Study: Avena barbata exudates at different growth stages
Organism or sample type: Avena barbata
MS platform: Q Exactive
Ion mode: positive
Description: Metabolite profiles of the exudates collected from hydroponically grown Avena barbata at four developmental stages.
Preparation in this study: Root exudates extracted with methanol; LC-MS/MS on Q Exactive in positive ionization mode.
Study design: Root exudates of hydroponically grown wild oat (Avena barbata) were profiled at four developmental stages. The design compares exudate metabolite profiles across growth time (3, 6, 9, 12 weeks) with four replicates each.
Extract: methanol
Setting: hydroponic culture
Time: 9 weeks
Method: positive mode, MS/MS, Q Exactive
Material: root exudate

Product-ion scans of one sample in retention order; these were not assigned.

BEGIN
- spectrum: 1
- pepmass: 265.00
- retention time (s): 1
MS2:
241.9883(100);223.9776(45)
256.0039(31);237.9927(2)
196.9660(2);251.9831(1)
214.9779(1)
END

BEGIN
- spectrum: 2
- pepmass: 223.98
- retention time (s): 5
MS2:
149.0240(100);177.0553(41)
150.0271(28);223.9776(14)
89.0607(8);178.0592(7)
96.0312(7);86.0227(7)
54.9282(5)
END

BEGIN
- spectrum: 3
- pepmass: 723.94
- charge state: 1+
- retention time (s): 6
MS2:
473.9596(100);464.9591(53)
696.9330(17);465.9537(8)
687.9206(3);446.9495(3)
474.9577(2);212.8595(2)
710.9327(2);463.7326(2)
273.7872(2);496.6560(2)
195.8327(2);160.1994(2)
70.0263(1)
END

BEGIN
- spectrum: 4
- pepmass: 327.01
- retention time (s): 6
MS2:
98.9851(100);174.9929(70)
251.0012(31);327.0082(4)
117.0921(1);116.9956(1)
END

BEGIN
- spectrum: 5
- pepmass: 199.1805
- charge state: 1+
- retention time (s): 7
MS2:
74.0975(100);199.1814(89)
100.0766(33);111.1176(13)
69.0709(8);182.1551(6)
83.0864(3);175.9864(2)
72.0454(2);117.1030(2)
127.1381(2)
END

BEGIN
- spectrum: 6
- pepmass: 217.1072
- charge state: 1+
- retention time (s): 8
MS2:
217.1070(100);173.0816(49)
155.0709(33);111.0449(20)
129.0551(9);89.0605(8)
199.0971(7);101.0605(3)
201.1139(3);130.0325(2)
83.0502(2);147.0659(2)
125.9690(2);192.0512(2)
80.0826(1)
END

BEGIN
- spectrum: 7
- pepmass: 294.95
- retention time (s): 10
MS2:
294.9526(100);184.0199(28)
157.0503(20);203.0924(17)
240.0827(16);250.9887(8)
59.0503(5);221.1175(5)
149.0235(4);64.8908(3)
54.9839(3)
END

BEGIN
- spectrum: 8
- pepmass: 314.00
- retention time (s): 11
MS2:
91.0552(100);272.9706(49)
149.0240(47);92.0584(11)
150.0277(8);205.0863(5)
109.8500(1)
END

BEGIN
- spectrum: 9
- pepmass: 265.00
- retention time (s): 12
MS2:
241.9882(100);223.9776(44)
256.0039(33);196.9668(2)
237.9935(2);214.9781(1)
END

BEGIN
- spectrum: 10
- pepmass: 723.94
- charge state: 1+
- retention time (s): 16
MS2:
473.9593(100);464.9591(55)
696.9231(19);465.9538(7)
446.9490(4);241.9884(4)
687.9242(3);633.0406(2)
474.9591(2);93.0871(2)
END

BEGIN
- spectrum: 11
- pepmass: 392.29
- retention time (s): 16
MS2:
149.0239(100);167.0346(28)
71.0866(22);150.0273(15)
57.0710(10);168.0382(6)
141.1142(4);279.1616(3)
113.1333(3);142.1177(2)
72.0898(2)
END

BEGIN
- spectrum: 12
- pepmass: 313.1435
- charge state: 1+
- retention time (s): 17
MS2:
91.0551(100);149.0240(50)
272.9708(31);92.0585(5)
150.0273(3);205.0862(3)
END

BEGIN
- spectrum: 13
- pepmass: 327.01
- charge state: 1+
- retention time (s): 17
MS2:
98.9850(100);174.9928(55)
251.0008(21);327.0083(4)
END

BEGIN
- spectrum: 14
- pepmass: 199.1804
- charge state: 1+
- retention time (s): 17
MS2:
74.0974(100);199.1812(92)
100.0766(33);111.1174(13)
69.0710(10);182.1550(5)
175.9861(3);83.0865(3)
117.1027(2);111.0812(2)
75.1011(1);175.9629(1)
135.1173(1);72.0452(1)
86.0089(1);76.0449(1)
71.0499(1)
END

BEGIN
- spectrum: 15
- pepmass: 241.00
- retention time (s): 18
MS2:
213.9933(100);232.0038(72)
223.9782(52);209.0600(19)
103.0760(7);89.0605(5)
65.9636(4)
END

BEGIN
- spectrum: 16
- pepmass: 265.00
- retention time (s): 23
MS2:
241.9882(100);223.9776(43)
256.0039(32);237.9926(3)
196.9665(2);242.9902(1)
214.9771(1)
END

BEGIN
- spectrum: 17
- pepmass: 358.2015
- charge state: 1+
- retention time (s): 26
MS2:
191.1074(100);358.2026(45)
161.0965(12);192.1105(7)
135.0812(4);343.1562(1)
173.0976(1);346.6864(1)
END

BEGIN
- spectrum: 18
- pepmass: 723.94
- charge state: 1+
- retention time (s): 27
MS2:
473.9595(100);464.9599(55)
696.9302(21);465.9543(9)
446.9480(4);473.8955(4)
250.9916(3);687.9240(3)
223.9776(3);474.9571(3)
408.2899(2);321.0801(2)
67.0031(2);79.0215(1)
END

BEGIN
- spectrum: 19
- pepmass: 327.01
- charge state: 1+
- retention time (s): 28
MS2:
98.9851(100);174.9929(55)
251.0014(22);327.0092(4)
116.9955(1)
END

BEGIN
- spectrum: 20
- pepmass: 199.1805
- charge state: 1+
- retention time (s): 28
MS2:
74.0975(100);199.1815(83)
100.0767(26);111.1177(11)
69.0710(11);182.1548(7)
175.9863(6);83.0865(4)
117.1029(3);75.1010(2)
159.9340(1);81.0710(1)
72.0456(1)
END

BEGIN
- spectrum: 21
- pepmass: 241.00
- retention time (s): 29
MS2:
213.9935(100);232.0042(59)
223.9781(53);209.0602(9)
133.1304(5);196.7811(4)
103.0764(4);70.1005(4)
101.8639(4);105.1275(4)
86.0893(4)
END

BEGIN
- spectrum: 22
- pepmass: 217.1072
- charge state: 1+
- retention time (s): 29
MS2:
217.1069(100);173.0816(54)
155.0711(30);111.0449(21)
129.0552(10);89.0606(8)
199.0977(5);101.0606(3)
130.0327(2);83.0504(2)
174.0846(2);175.1442(2)
62.0055(1);75.0366(1)
END

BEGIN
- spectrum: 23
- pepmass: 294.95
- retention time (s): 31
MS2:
294.9527(100);184.0201(26)
157.0501(24);240.0820(8)
203.0926(6);101.0605(5)
59.0506(4)
END

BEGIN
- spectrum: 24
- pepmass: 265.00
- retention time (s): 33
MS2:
241.9883(100);223.9776(44)
256.0040(31);196.9667(2)
237.9922(2);251.9832(1)
END

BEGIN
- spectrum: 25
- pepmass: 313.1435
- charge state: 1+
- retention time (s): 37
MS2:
91.0552(100);149.0240(51)
272.9706(30);205.0868(5)
92.0586(4);150.0275(3)
END

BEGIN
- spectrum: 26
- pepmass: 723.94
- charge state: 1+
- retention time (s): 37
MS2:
473.9597(100);464.9598(48)
696.9285(24);465.9544(4)
446.9484(3);473.8945(3)
241.9888(3);464.9077(3)
212.8737(2);250.9895(2)
485.4409(2);296.9148(2)
213.1413(2);146.8745(2)
58.9683(2);210.1835(2)
354.6571(2);59.0705(2)
61.9998(1)
END

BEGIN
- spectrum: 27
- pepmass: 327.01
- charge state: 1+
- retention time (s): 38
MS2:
98.9851(100);174.9929(62)
251.0011(23);327.0098(3)
116.9953(1)
END

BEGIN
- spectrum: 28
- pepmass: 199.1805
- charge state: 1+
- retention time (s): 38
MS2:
74.0975(100);199.1814(85)
100.0766(32);111.1175(12)
69.0710(7);182.1548(7)
83.0866(5);175.9861(3)
117.1030(2);157.9753(1)
75.1007(1);125.8939(1)
112.1209(1);70.0964(1)
END

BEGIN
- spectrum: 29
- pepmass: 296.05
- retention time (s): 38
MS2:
184.0199(100);240.0827(61)
88.0766(17);250.9897(8)
269.0349(5);251.1884(5)
174.0874(4);59.0503(4)
174.1218(4);256.1111(4)
END

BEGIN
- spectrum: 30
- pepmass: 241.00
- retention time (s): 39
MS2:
213.9933(100);232.0037(66)
223.9775(57);209.0604(21)
103.0762(5);239.1771(4)
59.0502(4)
END

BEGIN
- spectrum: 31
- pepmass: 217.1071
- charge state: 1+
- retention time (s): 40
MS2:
217.1068(100);173.0815(52)
155.0707(41);111.0448(19)
89.0607(10);129.0550(8)
199.0969(7);156.0743(2)
130.0325(2);174.0856(2)
101.0605(2);201.1124(2)
140.9353(2);93.9652(1)
83.0864(1);201.0753(1)
63.9861(1)
END

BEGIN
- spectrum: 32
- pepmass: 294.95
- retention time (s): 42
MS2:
294.9525(100);184.0191(31)
157.0504(20);240.0826(19)
203.0927(9);59.0503(7)
250.9885(6);98.9854(4)
269.0339(4);149.0232(4)
101.0603(3)
END

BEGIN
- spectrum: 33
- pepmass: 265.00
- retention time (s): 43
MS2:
241.9882(100);223.9776(45)
256.0038(32);237.9918(2)
196.9667(2);214.9783(1)
242.9903(1);251.9844(1)
END

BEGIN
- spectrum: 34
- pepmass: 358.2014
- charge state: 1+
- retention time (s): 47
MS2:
191.1072(100);358.2022(39)
161.0967(14);192.1106(9)
173.0969(4);135.0812(3)
343.1539(1);281.1546(1)
END

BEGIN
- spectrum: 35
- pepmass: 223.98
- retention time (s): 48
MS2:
149.0241(100);177.0549(69)
150.0269(16);223.9784(9)
196.9672(9);70.0933(7)
59.0503(7);99.9039(7)
83.8761(6);112.0172(6)
108.0159(6)
END

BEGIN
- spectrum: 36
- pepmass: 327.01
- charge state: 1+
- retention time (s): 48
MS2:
98.9850(100);174.9928(59)
251.0010(21);327.0081(3)
116.9949(1);252.0048(1)
END

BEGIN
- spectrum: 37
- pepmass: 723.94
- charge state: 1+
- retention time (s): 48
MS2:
473.9587(100);464.9600(63)
696.9245(24);465.9502(10)
473.8944(5);446.9474(5)
241.9891(4);212.8592(3)
638.0465(3);464.8993(2)
216.7728(2);181.2103(2)
END

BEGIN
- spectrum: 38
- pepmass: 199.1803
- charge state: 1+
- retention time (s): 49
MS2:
74.0975(100);199.1813(98)
100.0765(32);69.0709(12)
111.1175(12);83.0865(5)
175.9859(5);182.1544(3)
75.1009(2);81.0709(2)
72.0454(2);131.9957(1)
159.1489(1);119.1335(1)
END

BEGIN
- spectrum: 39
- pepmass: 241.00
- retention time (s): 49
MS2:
213.9933(100);232.0038(65)
223.9778(56);209.0607(18)
89.0608(5);119.8370(4)
105.0344(4);98.0352(4)
125.9268(4);58.9329(3)
54.0214(3)
END

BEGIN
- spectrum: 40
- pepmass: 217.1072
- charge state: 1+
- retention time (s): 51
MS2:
217.1070(100);173.0816(56)
155.0707(37);111.0449(21)
129.0556(9);89.0606(8)
199.0978(4);101.0606(3)
147.0659(3);174.0853(2)
74.0972(2);83.0502(2)
199.1531(2);54.0373(1)
80.9177(1);50.0242(1)
END

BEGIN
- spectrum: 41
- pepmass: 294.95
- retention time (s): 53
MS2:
294.9525(100);184.0200(25)
157.0499(24);203.0926(9)
240.0821(9);250.9889(8)
269.0343(7);88.0770(5)
149.0239(5);59.0505(4)
101.0605(4);157.1221(4)
81.8701(3);56.9117(3)
END

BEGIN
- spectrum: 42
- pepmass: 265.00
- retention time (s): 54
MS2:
241.9883(100);223.9776(46)
256.0041(35);237.9936(2)
196.9671(2);214.9775(1)
END

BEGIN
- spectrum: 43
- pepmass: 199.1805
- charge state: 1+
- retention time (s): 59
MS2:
74.0975(100);199.1813(82)
100.0765(32);69.0709(11)
111.1174(10);182.1547(7)
117.1033(4);72.0455(3)
175.9862(1);90.9270(1)
124.0508(1);75.1010(1)
81.0711(1)
END

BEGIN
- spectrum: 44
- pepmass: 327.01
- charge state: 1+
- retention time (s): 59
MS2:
98.9850(100);174.9928(53)
251.0009(25);327.0092(2)
116.9955(1)
END

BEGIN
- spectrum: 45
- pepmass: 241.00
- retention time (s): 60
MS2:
213.9930(100);232.0040(79)
223.9787(47);209.0603(23)
89.0606(5);202.9388(5)
141.8341(4);81.8805(4)
97.0525(4);85.0875(3)
END

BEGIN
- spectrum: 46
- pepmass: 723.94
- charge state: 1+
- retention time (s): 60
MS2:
473.9594(100);464.9587(56)
696.9307(27);687.9263(8)
465.9503(5);612.7336(3)
644.0140(3);335.0611(2)
172.7892(2);155.0232(2)
END

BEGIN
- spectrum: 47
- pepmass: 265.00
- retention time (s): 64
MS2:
241.9883(100);223.9776(43)
256.0039(34);237.9932(2)
196.9669(2);214.9779(2)
251.9842(1)
END

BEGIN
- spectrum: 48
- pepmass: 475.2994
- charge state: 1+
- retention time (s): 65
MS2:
363.1730(100);419.2361(55)
475.2984(41);307.1103(40)
251.0475(12);364.1781(10)
465.9583(9);420.2393(7)
464.9604(7);308.1142(4)
369.1236(2);307.0757(2)
239.0952(1);57.0711(1)
205.9497(1);466.9496(1)
241.9893(1);336.0202(1)
END

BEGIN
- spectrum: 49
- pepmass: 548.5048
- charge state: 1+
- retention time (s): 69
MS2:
149.0602(100);107.0498(90)
475.4163(66);419.3532(50)
167.0708(37);476.4199(11)
163.1122(10);548.5073(8)
420.3564(7);205.1229(5)
57.0711(5);71.0866(5)
150.0636(4);284.2674(4)
85.1021(4);531.4806(3)
219.1750(3);121.0653(3)
283.2638(3);108.0532(3)
168.0740(2)
END

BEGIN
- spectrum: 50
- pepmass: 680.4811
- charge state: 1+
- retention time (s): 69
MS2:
663.4555(100);495.2673(58)
607.3928(41);551.3301(41)
664.4586(24);439.2047(10)
496.2707(9);608.3962(7)
552.3331(7);440.2082(1)
383.1400(1);57.0702(1)
END

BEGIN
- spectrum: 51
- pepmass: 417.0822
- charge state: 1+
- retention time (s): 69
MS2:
399.0725(100);367.0460(60)
317.0664(31);299.0561(19)
343.0464(19);357.0616(18)
400.0755(13);99.0449(12)
385.0570(10);368.0490(9)
283.2646(8);325.0352(6)
339.0504(4);71.0866(2)
318.0684(2);368.1636(2)
367.1604(2);199.1703(2)
319.2856(2);358.0660(2)
417.0827(2);123.1172(2)
END

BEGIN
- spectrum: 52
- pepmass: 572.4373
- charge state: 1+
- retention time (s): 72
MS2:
572.4387(100);89.0606(65)
133.0864(52);555.4124(26)
85.1021(25);71.0865(22)
177.1127(21);57.0710(15)
87.0449(7);117.0916(6)
229.2169(6);415.2551(6)
83.0864(6);141.1642(6)
273.2433(6);221.1391(5)
99.1176(5);556.4160(4)
73.0658(4);131.0707(2)
185.1904(2);265.1652(2)
END

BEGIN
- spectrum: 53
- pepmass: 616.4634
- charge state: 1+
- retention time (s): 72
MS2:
616.4650(100);89.0606(56)
133.0864(46);85.1021(24)
71.0865(21);599.4384(19)
177.1127(18);57.0710(13)
87.0449(8);117.0916(6)
229.2170(6);141.1642(5)
273.2430(5);83.0864(5)
73.0658(4);221.1392(4)
99.1176(4);600.4430(4)
459.2821(4);131.0709(3)
185.1904(2);265.1656(2)
END

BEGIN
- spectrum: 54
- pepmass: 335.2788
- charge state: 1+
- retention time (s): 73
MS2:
89.0606(100);195.1234(81)
335.2802(63);133.0864(57)
85.1021(49);71.0865(43)
57.0710(29);177.1127(16)
151.0969(14);107.0711(7)
83.0864(7);319.2843(6)
99.1177(5);141.1642(4)
196.1268(4);229.2168(3)
90.0638(3);87.0450(2)
73.0658(2);97.1021(2)
291.2542(2);134.0898(2)
END

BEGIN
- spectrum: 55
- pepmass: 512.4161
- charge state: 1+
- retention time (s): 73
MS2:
512.4191(100);89.0606(93)
133.0864(59);495.3914(57)
71.0866(22);177.1128(22)
57.0710(20);85.1021(18)
327.2025(12);257.2482(9)
496.3953(7);301.2747(6)
87.0449(6);117.0917(6)
73.0658(6);221.1391(5)
97.1020(4);99.1177(4)
213.1856(3);169.1957(3)
111.1176(3);239.1499(3)
END

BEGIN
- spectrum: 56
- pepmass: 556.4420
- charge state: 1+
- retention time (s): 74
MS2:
556.4444(100);89.0606(78)
133.0865(50);539.4175(33)
177.1128(19);71.0866(17)
57.0710(15);85.1021(13)
257.2484(8);371.2292(5)
301.2748(5);73.0658(5)
117.0917(5);87.0450(5)
540.4214(4);221.1386(4)
97.1019(3);99.1177(3)
169.1959(3);111.1178(2)
213.2213(2);113.1329(2)
END

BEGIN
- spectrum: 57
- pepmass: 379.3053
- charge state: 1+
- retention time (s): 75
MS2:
89.0606(100);133.0865(78)
379.3069(74);239.1498(48)
85.1021(47);71.0866(40)
57.0710(27);363.3123(23)
177.1129(19);195.1234(10)
83.0865(8);141.1643(7)
151.0973(6);99.1177(6)
229.2171(6);273.2434(4)
240.1535(3);73.0658(3)
335.2803(3);213.1855(3)
221.1394(3);107.0712(2)
END

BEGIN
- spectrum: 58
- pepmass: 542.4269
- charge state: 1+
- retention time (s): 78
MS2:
542.4345(100);89.0606(79)
133.0864(66);199.1700(58)
525.4084(32);85.1021(28)
177.1127(22);57.0710(22)
71.0866(22);371.2290(10)
103.0396(7);287.2579(6)
87.0450(6);117.0916(6)
99.1177(5);221.1395(5)
243.2325(5);155.1434(5)
83.0864(4);526.4147(4)
73.0658(4);200.1736(4)
END

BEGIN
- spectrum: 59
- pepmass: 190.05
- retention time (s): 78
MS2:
142.0504(100);128.0348(48)
84.0453(28);61.0117(25)
110.0244(17);82.0297(11)
190.0539(11);143.0548(4)
114.0556(3);173.0272(3)
130.0325(2);59.0502(2)
88.0402(2);129.0384(1)
158.0274(1);141.0009(1)
55.0190(1);149.0237(1)
END

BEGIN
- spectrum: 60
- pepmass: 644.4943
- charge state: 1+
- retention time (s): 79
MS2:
644.4971(100);89.0606(75)
133.0864(52);177.1127(21)
71.0865(18);627.4698(17)
85.1021(15);57.0710(15)
257.2484(8);117.0916(7)
87.0450(6);73.0658(6)
301.2739(5);221.1390(5)
97.1019(3);111.1176(3)
628.4728(3);459.2807(3)
99.1178(3);169.1956(3)
131.0708(3);213.2223(2)
END
